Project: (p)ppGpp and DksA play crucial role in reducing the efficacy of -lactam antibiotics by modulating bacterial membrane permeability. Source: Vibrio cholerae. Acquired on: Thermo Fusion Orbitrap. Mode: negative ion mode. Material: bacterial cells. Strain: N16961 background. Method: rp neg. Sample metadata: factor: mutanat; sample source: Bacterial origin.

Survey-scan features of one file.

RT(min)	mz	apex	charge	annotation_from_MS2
0.05	190.9284	3.1e6	1
0.05	146.9385	2.3e6	1
0.05	336.8589	1.4e6	-
0.05	224.9088	4.5e5	-
0.05	207.9186	3.9e5	-
0.05	102.9486	3.1e5	-
0.05	307.8561	2.5e5	-
0.05	188.9331	2.0e5	-
0.05	386.8413	1.8e5	-
0.05	163.9287	1.7e5	-
0.05	352.8537	1.6e5	-
0.05	144.9432	1.5e5	-
0.05	136.9097	1.3e5	-
0.05	123.9463	1.0e5	-
0.05	189.9316	9.6e4	-
0.05	103.9201	8.1e4	-
0.05	180.9189	7.6e4	-
0.05	420.8413	7.4e4	-
0.05	191.9289	7.3e4	-
0.05	145.9416	7.1e4	-
0.05	349.8672	7.0e4	-
0.05	147.9390	5.2e4	-
0.11	170.8708	3.7e4	-
0.20	162.8390	4.0e4	-
0.29	160.8419	4.6e4	-
0.35	96.9599	6.1e4	-
0.38	132.8677	1.4e5	-
0.38	134.8647	7.7e4	-
0.41	134.8659	4.9e4	-
0.44	243.8995	9.3e4	-
0.44	256.9553	5.6e4	-
0.46	146.9233	8.7e4	-
0.46	117.9285	7.8e4	-
0.46	239.9032	6.2e4	-
0.46	285.9087	4.5e4	-
0.46	194.9243	4.4e4	-
0.46	303.9137	3.9e4	-
0.49	146.9658	6.6e5	-
0.49	116.9284	6.1e5	-
0.49	235.9262	4.5e5	1
0.49	207.9312	2.3e5	1
0.49	145.9307	1.4e5	-
0.49	225.8973	6.7e4	-
0.52	158.9784	1.2e6	1
0.52	174.9560	5.4e5	-
0.52	130.9835	2.0e5	-
0.52	159.9792	1.6e5	-
0.52	275.9062	8.9e4	-
0.52	115.9205	7.9e4	-
0.52	215.8685	7.3e4	-
0.52	148.9496	6.7e4	-
0.52	304.9090	5.2e4	-
0.52	306.9392	4.6e4	-
0.52	217.8656	4.2e4	-
0.55	226.9660	5.3e5	-
0.55	129.9756	2.0e5	-
0.55	242.9436	1.6e5	-
0.55	228.9637	7.2e4	-
0.58	112.9854	8.9e6	1
0.58	248.9606	4.8e6	-
0.58	316.9480	3.9e6	-
0.58	180.9730	1.5e6	-
0.58	338.9889	2.3e5	-	C6H13O12P2-
0.58	362.9410	2.2e5	-
0.58	428.9592	4.1e4	-
0.61	102.9566	3.6e6	-
0.61	104.9536	1.2e6	-
0.61	228.9029	6.9e5	-
0.61	164.9569	4.4e5	-
0.61	128.9594	1.1e5	-
0.64	118.9307	8.1e4	-
0.67	92.9279	7.8e6	-
0.67	94.9249	5.1e6	-
0.67	152.8836	1.4e6	-
0.67	150.8865	1.4e6	-
0.67	96.9219	8.2e5	-
0.67	154.9281	8.2e5	-
0.67	108.9018	5.3e5	-
0.67	154.8806	4.7e5	-
0.67	212.8869	4.0e5	-
0.67	110.8988	3.4e5	-
0.67	156.9252	2.5e5	-
0.67	214.8839	2.5e5	-
0.67	272.0074	2.0e5	-
0.67	226.9495	7.0e4	-
0.67	136.9175	5.5e4	-
0.67	170.9021	4.2e4	-
0.67	216.8810	3.7e4	-
0.70	80.9747	3.1e6	1
0.70	204.0045	2.5e6	-
0.70	214.0487	1.6e6	-	C5H13NO6P-
0.70	206.0016	8.9e5	-
0.70	132.9462	6.6e5	-
0.70	225.9865	6.3e5	-
0.70	160.8420	3.0e5	-
0.70	162.8390	3.0e5	-
0.70	134.9432	2.4e5	-
0.70	153.8685	2.0e5	-
0.70	316.9811	1.9e5	-
0.70	168.0278	1.7e5	-
0.70	303.0020	1.6e5	-
0.70	155.8655	1.5e5	-
0.70	216.9285	1.2e5	-
0.70	286.9706	1.2e5	-
0.70	172.8425	1.2e5	-
0.70	174.8395	1.1e5	-
0.70	164.8361	9.0e4	-
0.70	228.9651	6.8e4	-
0.70	145.0618	6.3e4	-
0.70	132.0301	5.8e4	-
0.70	318.9783	5.7e4	-
0.70	378.9815	5.5e4	-
0.70	203.7991	5.3e4	-
0.70	304.9991	4.6e4	-
0.70	358.0080	4.5e4	-
0.70	288.9678	4.4e4	-
0.70	371.0030	4.4e4	-
0.70	274.8872	3.9e4	-
0.73	146.0458	2.2e7	1	C5H8NO4-
0.73	197.8081	5.5e6	1
0.73	195.8112	4.4e6	-
0.73	245.0433	3.6e6	1	C6H14O8P-
0.73	96.9694	2.0e6	-	H2O4P-
0.73	128.0352	1.5e6	-
0.73	259.0226	1.5e6	1
0.73	229.0120	1.4e6	1	C5H10O8P-
0.73	215.0328	1.3e6	-	C5H12O7P-
0.73	266.0049	9.7e5	-
0.73	313.0445	7.7e5	1
0.73	171.0063	7.6e5	-
0.73	102.0559	7.3e5	-
0.73	237.0617	6.4e5	1	C8H13O8-
0.73	201.8020	6.1e5	-
0.73	168.9907	5.1e5	-	C3H6O6P-
0.73	300.0492	4.4e5	1
0.73	217.0299	4.1e5	-
0.73	194.9466	3.3e5	-
0.73	193.8157	2.6e5	-
0.73	78.9589	1.9e5	-
0.73	176.9359	1.7e5	-
0.73	356.9996	1.5e5	-
0.73	318.0597	1.5e5	-
0.73	326.9891	1.1e5	-
0.73	289.0332	1.1e5	-
0.73	196.8114	1.1e5	-
0.73	219.9785	9.8e4	-
0.73	270.9109	9.8e4	-
0.73	203.0822	6.1e4	-
0.73	358.0547	5.8e4	-
0.73	326.1095	5.3e4	-
0.73	211.0014	4.2e4	-
0.76	213.0170	7.3e5	1	C5H10O7P-
0.76	290.0996	2.8e5	-
0.76	565.0481	1.8e5	1	Uridine diphosphate glucose, C15H24N2O17P2 [M-H]-
0.76	179.0561	7.4e4	-
0.76	331.0551	6.1e4	-
0.79	606.0747	9.9e5	1
0.79	256.0595	9.3e5	1
0.79	233.0780	6.9e5	1
0.79	177.0404	2.5e5	-	C6H9O6-
0.79	173.0568	1.9e5	-
0.79	439.0860	1.8e5	-
0.79	185.0222	1.2e5	-
0.79	435.0448	6.6e4	-
0.79	437.0415	5.0e4	-
0.79	255.0601	4.4e4	-
0.79	601.1394	4.4e4	-
0.79	628.0568	4.2e4	1
0.82	377.0859	1.6e6	1
0.82	387.1147	1.3e6	1
0.82	322.0448	3.8e5	1
0.82	341.1092	3.2e5	1
0.82	549.1676	3.0e5	-
0.82	207.8368	2.8e5	1
0.82	205.8397	2.8e5	-
0.82	105.0192	2.8e5	-	C3H5O4-
0.82	425.0809	2.0e5	-
0.82	266.0884	1.8e5	-	C9H16NO8-
0.82	304.1153	1.1e5	-
0.82	701.1919	1.0e5	-
0.82	558.0647	1.0e5	1
0.82	711.2207	9.7e4	1
0.82	220.0828	8.7e4	-
0.82	618.0859	8.2e4	1
0.82	482.1024	7.4e4	-
0.82	404.1049	7.2e4	-
0.82	119.0348	5.9e4	-
0.82	445.0734	5.6e4	-
0.82	149.0455	5.4e4	-
0.82	142.9750	4.5e4	-
0.82	274.1047	4.5e4	-
0.85	323.0288	7.8e5	-
0.85	460.2052	3.0e5	-	C18H30N5O9-
0.85	87.0086	1.1e5	-
0.85	225.8973	9.8e4	-
0.85	247.0938	9.2e4	-
0.85	117.9285	5.4e4	1
0.85	217.0831	4.9e4	-
0.85	161.8498	4.2e4	-
0.88	155.0097	8.2e5	1	C5H3N2O4-
